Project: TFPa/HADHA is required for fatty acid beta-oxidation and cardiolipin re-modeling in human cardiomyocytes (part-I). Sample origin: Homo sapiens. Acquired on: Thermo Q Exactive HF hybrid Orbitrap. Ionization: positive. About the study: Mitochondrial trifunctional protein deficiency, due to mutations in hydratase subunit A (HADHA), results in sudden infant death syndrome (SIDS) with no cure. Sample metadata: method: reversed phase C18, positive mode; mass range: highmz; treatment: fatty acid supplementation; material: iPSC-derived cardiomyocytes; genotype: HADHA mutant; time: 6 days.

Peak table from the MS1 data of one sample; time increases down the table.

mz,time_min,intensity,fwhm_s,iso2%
1475.070,10.23,7.4e4,7,-
1432.029,10.23,5.1e4,9,-
1758.482,10.23,9.7e4,4,-
1480.026,10.23,6.8e4,9,-
1353.374,10.23,6.0e4,4,-
1350.375,10.23,5.4e4,4,-
1449.057,10.23,4.7e4,8,33
1784.498,10.24,2.4e5,4,-
1352.374,10.24,8.5e4,4,-
1459.049,10.24,6.8e4,8,-
1476.076,10.24,6.0e4,6,9
1840.542,10.24,4.4e4,3,-
1865.554,10.24,5.6e4,4,-
1839.539,10.25,1.3e5,4,-
1294.144,10.25,3.8e4,3,49
1836.529,10.26,3.2e5,4,-
1862.544,10.26,1.5e5,3,84
1888.559,10.26,3.5e4,4,-
1484.060,10.26,3.4e4,6,38
1682.449,10.26,1.1e5,3,-
1889.563,10.26,4.5e4,4,31
1708.466,10.28,2.5e5,3,-
1450.281,10.28,3.5e4,4,52
1734.481,10.29,3.4e5,4,-
1320.160,10.29,4.0e4,4,-
1760.494,10.29,2.9e5,6,-
1606.418,10.29,1.6e5,3,67
1635.444,10.30,1.2e5,4,10
1476.296,10.30,5.9e4,3,61
1217.989,10.30,5.9e4,5,-
1321.164,10.30,4.0e4,4,20
1634.440,10.31,2.8e5,4,-
1218.992,10.31,5.3e4,4,15
1627.480,10.31,4.4e4,4,68
1502.312,10.31,4.1e4,4,63
1244.003,10.33,1.2e5,4,37
1653.494,10.33,1.1e5,3,76
1700.438,10.34,3.6e4,3,79
1786.508,10.34,2.2e5,5,-
1609.376,10.34,5.1e4,3,26
1681.515,10.34,1.5e5,3,-
1679.509,10.36,2.2e5,3,-
1270.019,10.36,7.7e4,6,-
1682.522,10.36,6.5e4,3,-
1635.392,10.36,4.4e4,2,28
1469.020,10.36,3.7e4,5,-
1768.428,10.36,5.1e4,3,-
1726.452,10.36,4.5e4,4,94
1752.465,10.36,5.3e4,4,85
1813.529,10.36,2.0e5,6,-
1852.409,10.36,4.2e4,4,-
1794.449,10.37,5.9e4,4,-
1711.687,10.37,3.8e4,3,-
1938.391,10.37,3.4e4,4,-
1734.554,10.38,9.9e4,3,-
1879.430,10.38,4.8e4,4,-
1881.432,10.38,4.1e4,4,50
1757.555,10.38,2.5e5,4,77
1741.510,10.38,6.6e4,4,-
1820.467,10.38,4.1e4,4,-
1737.710,10.38,3.6e4,3,-
1778.483,10.39,3.5e4,5,-
1880.433,10.40,4.5e4,4,-
1838.542,10.40,1.3e5,5,-
1783.571,10.40,1.2e5,4,73
1760.563,10.40,7.0e4,3,-
1839.545,10.41,1.6e5,5,-
1864.559,10.41,7.9e4,4,-
1296.036,10.41,6.0e4,6,-
1428.390,10.51,3.8e4,4,-
1425.393,10.51,6.8e4,4,-
1424.392,10.51,4.7e4,4,-
1725.503,10.51,3.5e4,6,-
1427.392,10.52,6.0e4,4,-
1751.518,10.53,4.8e4,6,-
1750.515,10.54,3.6e4,7,-
1776.531,10.56,3.9e4,6,-
1762.513,10.59,2.3e5,4,81
1866.576,10.59,2.0e5,9,94
1736.498,10.59,6.3e4,4,78
1809.590,10.59,5.5e4,3,84
1777.533,10.59,4.7e4,6,-
1835.607,10.59,4.1e4,4,80
1296.037,10.59,5.3e4,5,40
1783.576,10.59,4.9e4,3,76
1322.055,10.59,3.9e4,11,-
1892.591,10.64,6.9e4,9,92
1323.057,10.64,3.7e4,13,-
1712.489,10.67,9.4e4,1,-
1220.004,10.67,4.8e4,2,38
1246.018,10.67,9.1e4,3,39
1721.505,10.67,5.2e4,3,31
1747.522,10.67,4.3e4,1,-
1636.462,10.69,2.5e5,3,68
1679.456,10.69,3.9e4,3,-
1733.539,10.69,6.2e4,1,-
1759.573,10.70,1.6e5,2,-
1778.538,10.70,6.6e4,3,82
1752.520,10.70,5.5e4,3,83
1804.402,10.70,3.5e4,3,-
1785.586,10.70,1.8e5,3,-
1631.507,10.70,1.4e5,3,67
1730.484,10.70,1.4e5,5,67
1480.326,10.70,1.1e5,3,63
1746.428,10.70,1.1e5,3,-
1704.466,10.70,9.8e4,4,94
1856.432,10.70,7.3e4,6,-
1811.603,10.70,7.0e4,3,-
1830.416,10.70,6.7e4,3,-
1688.750,10.70,5.6e4,3,-
1804.542,10.70,5.1e4,3,-
1917.398,10.70,4.2e4,6,-
1772.455,10.71,2.2e5,4,109
1319.233,10.71,2.1e5,5,-
1506.340,10.71,1.8e5,5,63
1714.715,10.71,9.5e4,4,-
1714.771,10.71,7.0e4,4,84
1715.856,10.71,3.4e4,3,-
1798.477,10.71,2.4e5,5,-
1756.497,10.71,1.2e5,6,-
1321.240,10.71,1.1e5,4,-
1324.187,10.71,7.6e4,4,-
1803.490,10.71,5.6e4,4,-
1710.820,10.71,4.5e4,2,-
1806.554,10.71,4.4e4,2,-
1741.882,10.72,3.8e4,3,-
1294.219,10.73,1.1e5,5,19
1757.496,10.73,1.4e5,6,-
1916.398,10.73,5.8e4,5,-
1733.490,10.73,3.6e4,4,-
1471.032,10.73,3.5e4,5,-
1825.502,10.74,2.8e5,5,-
1320.237,10.74,2.4e5,5,-
1532.357,10.74,1.5e5,6,-
1782.508,10.74,1.1e5,6,81
1828.504,10.74,1.0e5,5,-
1741.660,10.74,9.1e4,3,-
1740.795,10.74,8.4e4,3,76
1716.644,10.74,5.2e4,3,-
1736.841,10.74,5.0e4,2,-
1838.615,10.74,4.5e4,3,-
1449.975,10.74,3.7e4,6,-
1765.586,10.74,2.1e5,1,-
1767.817,10.74,7.2e4,3,-
1854.525,10.74,5.6e4,3,-
1759.501,10.74,5.0e4,3,-
1454.005,10.74,3.9e4,5,-
1915.401,10.74,3.7e4,6,-
1365.421,10.74,3.5e4,3,77
1824.499,10.75,2.0e5,5,-
1742.656,10.75,7.6e4,2,-
1887.466,10.75,4.3e4,5,-
1746.446,10.75,3.9e4,2,-
1534.365,10.75,9.1e4,6,-
1293.216,10.75,8.9e4,5,-
1741.247,10.75,5.3e4,3,-
1829.507,10.75,5.1e4,5,-
1827.503,10.76,1.4e5,5,-
1853.518,10.76,8.5e4,4,-
1808.520,10.76,6.6e4,6,-
1940.411,10.76,4.1e4,3,-
1882.456,10.76,5.8e4,3,-
1325.193,10.77,6.4e4,7,-
1886.461,10.77,5.9e4,5,-
1944.415,10.77,3.5e4,5,-
1558.370,10.77,7.0e4,4,69
1869.595,10.78,1.0e5,7,-
1850.513,10.78,8.9e4,4,-
1834.532,10.78,4.1e4,5,69
1813.616,10.78,1.5e5,4,82
1498.409,10.78,8.3e4,4,-
1809.525,10.78,8.2e4,6,-
1298.171,10.78,4.8e4,4,39
1785.517,10.78,4.4e4,2,-
1908.475,10.78,4.2e4,3,-
1941.416,10.78,4.1e4,4,-
1971.436,10.78,3.3e4,2,-
1969.438,10.79,4.1e4,3,-
1748.535,10.80,7.9e4,4,-
1774.549,10.80,7.6e4,3,94
1722.515,10.80,5.4e4,4,-
1894.606,10.80,3.4e4,8,-
1298.050,10.80,1.0e5,5,44
1272.035,10.80,8.1e4,5,36
1800.571,10.80,5.9e4,2,67
1755.545,10.82,3.5e4,5,-
1790.604,10.82,3.7e4,1,-
1324.067,10.87,5.4e4,6,-
1759.575,10.88,1.5e5,3,78
1698.517,10.88,4.4e4,5,65
1781.644,10.88,3.6e4,2,20
1785.590,10.89,3.4e5,3,85
1813.615,10.89,2.0e5,4,-
1896.621,10.89,2.0e5,4,-
1839.635,10.89,9.3e4,3,87
1724.532,10.89,7.4e4,4,-
1865.652,10.89,7.0e4,3,84
1733.559,10.89,5.3e4,3,-
1811.607,10.90,2.0e5,4,-
1898.628,10.90,1.7e5,4,18
1750.550,10.90,8.9e4,4,72
1265.067,10.90,4.5e4,4,-
1726.589,10.90,8.5e4,3,70
1776.565,10.90,8.0e4,4,-
1780.544,10.90,4.4e4,3,69
1808.570,10.91,3.7e4,5,-
1691.549,10.91,3.7e4,4,-
1802.579,10.92,5.1e4,5,65
1777.569,10.93,1.0e5,4,-
1806.563,10.93,5.5e4,4,-
1692.552,10.93,4.2e4,4,-
1922.638,10.93,3.7e4,5,88
1832.591,10.93,3.3e4,5,-
1300.193,10.98,5.0e4,4,50
1572.432,11.02,4.6e4,4,-
1794.572,11.07,1.0e5,2,-
1769.560,11.07,6.3e4,2,-
1820.583,11.08,1.5e5,2,-
1846.602,11.08,1.0e5,3,-
1248.035,11.08,6.9e4,4,41
1872.623,11.08,6.4e4,4,-
1804.602,11.08,3.4e4,3,-
1692.524,11.08,3.0e5,4,-
1274.050,11.08,1.4e5,7,46
1695.534,11.08,9.5e4,4,-
1778.586,11.08,8.5e4,3,-
1899.642,11.08,5.6e4,4,-
1816.637,11.08,4.7e4,3,-
1808.592,11.08,3.9e4,3,92
1834.599,11.08,3.9e4,3,75
1789.610,11.08,3.5e4,1,-
1776.586,11.08,3.5e4,6,-
1920.430,11.10,3.4e4,4,-
1694.532,11.10,2.2e5,4,-
1687.570,11.10,1.4e5,4,76
1828.522,11.10,1.2e5,4,-
1820.646,11.10,1.2e5,1,-
1786.543,11.10,1.1e5,4,88
1888.490,11.10,9.5e4,4,-
1771.790,11.10,9.0e4,3,-
1760.530,11.10,8.0e4,5,87
1814.565,11.10,7.7e4,5,-
1802.496,11.10,6.8e4,3,-
1745.770,11.10,6.6e4,3,-
1881.565,11.10,6.6e4,4,-
1913.508,11.10,6.3e4,5,-
1832.529,11.10,5.3e4,4,-
1973.469,11.10,4.8e4,5,-
1916.508,11.10,4.7e4,5,-
1770.850,11.10,4.4e4,4,91
1947.450,11.10,4.4e4,5,-
1734.511,11.10,4.1e4,4,-
1860.467,11.10,4.1e4,4,-
1696.546,11.10,3.7e4,4,-
1797.871,11.10,3.6e4,4,-
1744.828,11.10,3.5e4,3,74
1886.484,11.10,5.7e4,4,-
1745.688,11.10,5.5e4,4,-
1772.706,11.10,3.5e4,2,-
1831.526,11.11,1.1e5,4,-
1914.507,11.11,8.1e4,5,-
1856.549,11.12,1.3e5,4,-
1854.544,11.12,9.5e4,4,-
1804.494,11.12,7.0e4,3,-
1880.565,11.12,4.1e4,5,-
1777.493,11.12,3.6e4,2,-
1812.558,11.13,7.4e4,5,-
1948.449,11.13,4.0e4,4,-
1848.617,11.13,2.9e5,6,-
1769.636,11.13,2.3e5,4,-
1775.588,11.13,1.6e5,4,-
1855.547,11.13,1.4e5,4,-
1843.662,11.13,9.8e4,4,87
1887.493,11.13,8.4e4,4,-
1857.550,11.13,8.1e4,4,28
1915.507,11.13,7.2e4,4,-
1838.571,11.13,5.0e4,5,81
1912.505,11.13,4.7e4,5,-
1890.490,11.13,4.3e4,4,-
1796.807,11.13,4.0e4,3,93
1789.539,11.13,3.9e4,4,-
1676.521,11.13,3.9e4,3,-
1883.571,11.13,3.7e4,4,-
1974.467,11.13,3.7e4,5,-
1815.562,11.13,3.6e4,4,-
1939.524,11.13,3.6e4,5,79
1945.445,11.13,3.4e4,5,-
1850.626,11.13,2.5e5,5,-
1726.546,11.15,1.5e5,3,75
1851.631,11.15,1.2e5,4,12
1752.562,11.15,1.2e5,4,77
1300.065,11.15,1.1e5,7,-
1700.531,11.15,1.1e5,3,73
1778.583,11.15,6.9e4,3,85
1674.512,11.15,5.4e4,3,-
1301.069,11.16,1.1e5,7,17
1874.633,11.17,7.9e4,8,79
1562.406,11.17,4.9e4,3,66
1804.602,11.17,3.7e4,3,91
1614.438,11.18,1.0e5,3,72
1588.422,11.18,9.3e4,4,70
1355.242,11.19,3.8e4,3,20
1642.460,11.19,3.5e4,5,-
1406.270,11.20,1.8e5,3,56
1354.239,11.20,3.4e4,3,-
1401.315,11.21,6.7e4,3,60
1328.223,11.21,4.3e4,4,-
1376.303,11.21,1.6e5,4,-
1436.299,11.21,8.1e4,4,-
1640.453,11.21,5.1e4,5,-
1410.302,11.21,4.2e4,4,-
1375.300,11.22,1.6e5,3,-
1430.341,11.22,1.5e5,4,-
1383.265,11.22,8.7e4,4,-
1377.306,11.22,8.4e4,4,11
1411.307,11.23,4.0e4,4,-
1546.411,11.25,2.2e5,3,66
1572.428,11.25,1.1e5,4,64
1728.564,11.25,8.8e4,4,78
1780.596,11.25,2.1e5,4,83
1754.580,11.25,1.8e5,3,73
1520.395,11.25,1.6e5,3,65
1808.618,11.25,1.1e5,4,-
1647.450,11.25,9.3e4,4,-
1900.653,11.25,6.1e4,4,91
1646.449,11.25,5.6e4,4,-
1702.549,11.25,4.5e4,4,69
1655.583,11.25,4.1e4,3,67
1666.467,11.25,3.8e4,5,-
1609.509,11.27,3.7e4,3,-
1660.538,11.27,2.3e5,3,70
1686.553,11.27,1.8e5,4,69
1634.522,11.27,1.4e5,3,69
1806.612,11.27,1.3e5,4,-
1712.569,11.27,7.8e4,3,70
1783.605,11.27,7.6e4,4,-
1232.042,11.27,5.5e4,4,40
1832.627,11.28,5.1e4,4,74
1303.087,11.45,8.4e4,4,-
1721.471,11.45,6.5e4,3,-
1276.068,11.45,5.7e4,4,41
1328.100,11.45,5.5e4,5,49
1852.654,11.46,1.8e5,4,-
1855.664,11.46,7.2e4,4,11
1720.469,11.46,3.7e4,4,-
1302.084,11.46,9.7e4,4,-
1725.468,11.46,4.4e4,4,-
1304.091,11.46,4.3e4,4,-
1826.638,11.46,3.1e5,3,87
1774.607,11.46,2.6e5,3,83
1853.657,11.46,2.3e5,4,-
1796.671,11.46,1.1e5,3,-
1749.596,11.46,8.8e4,3,26
1878.670,11.46,8.3e4,4,81
1821.684,11.46,6.8e4,3,92
1847.699,11.46,3.9e4,3,93
1748.593,11.48,6.7e4,3,-
1618.470,11.48,3.3e5,3,67
1592.454,11.48,2.4e5,3,70
1644.485,11.48,1.4e5,4,66
1795.669,11.48,8.7e4,3,-
1797.676,11.48,7.8e4,3,13
1769.652,11.48,6.1e4,3,78
1670.501,11.48,4.3e4,4,-
1905.689,11.48,3.7e4,4,32
1778.623,11.48,3.4e4,3,-
1671.504,11.49,4.9e4,6,-
1549.430,11.54,4.4e4,3,-
1574.443,11.54,4.2e4,3,-
1548.423,11.55,3.9e4,3,-
1576.451,11.55,3.7e4,2,-
1610.195,11.55,3.3e4,1,-
1497.280,11.56,1.4e5,2,-
1499.287,11.57,8.1e4,2,-
1504.299,11.57,7.6e4,2,-
1521.291,11.57,6.2e4,2,-
1452.290,11.58,3.1e5,7,-
1436.102,11.58,2.3e5,7,-
1496.276,11.58,2.3e5,2,-
1368.358,11.58,1.3e5,1,-
1438.528,11.58,1.0e5,2,-
1447.347,11.58,1.2e5,2,-
1502.040,11.58,6.9e4,1,-
1446.325,11.59,1.3e5,2,-
1417.614,11.59,1.1e5,2,-
1430.370,11.59,1.3e5,3,-
1369.315,11.60,8.7e4,2,-
1500.940,11.60,1.3e5,2,-
1442.327,11.60,1.1e5,5,-
1432.634,11.60,2.1e5,1,-
1431.091,11.61,3.3e5,2,-
1433.194,11.61,3.3e5,1,-
1879.711,11.61,1.7e5,2,-
1796.484,11.61,1.5e5,2,-
1433.634,11.62,1.8e5,4,-
1368.435,11.62,1.5e5,2,-
1545.482,11.62,1.4e5,3,73
1499.802,11.62,1.3e5,2,-
1367.509,11.62,1.3e5,1,-
1877.702,11.62,1.2e5,4,-
